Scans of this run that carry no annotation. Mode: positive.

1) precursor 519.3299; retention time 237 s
81.070 25
89.060 35
93.070 30
95.086 33
107.086 34
109.101 24
125.096 31
184.073 27
403.246 26
519.334 100

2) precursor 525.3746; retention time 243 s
71.049 67
81.070 66
93.070 71
95.086 82
99.044 75
107.086 100
109.101 68
119.085 57
125.096 95
127.112 81

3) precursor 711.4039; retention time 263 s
81.070 23
89.060 30
93.070 24
95.085 22
107.086 42
109.101 26
119.086 24
121.101 26
125.096 36
711.408 100

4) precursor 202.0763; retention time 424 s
106.878 4
128.143 5
159.810 4
161.069 5
161.095 5
161.107 5
162.042 5
173.078 5
185.107 5
202.077 100

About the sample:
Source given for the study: environmental samples
MS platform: Q Exactive
Study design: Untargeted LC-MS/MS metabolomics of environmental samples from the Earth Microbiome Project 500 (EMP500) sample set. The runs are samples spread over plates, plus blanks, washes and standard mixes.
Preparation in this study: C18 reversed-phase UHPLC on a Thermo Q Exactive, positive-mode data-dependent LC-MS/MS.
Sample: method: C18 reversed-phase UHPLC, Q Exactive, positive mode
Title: EMP 500 Metabolomics
Tags: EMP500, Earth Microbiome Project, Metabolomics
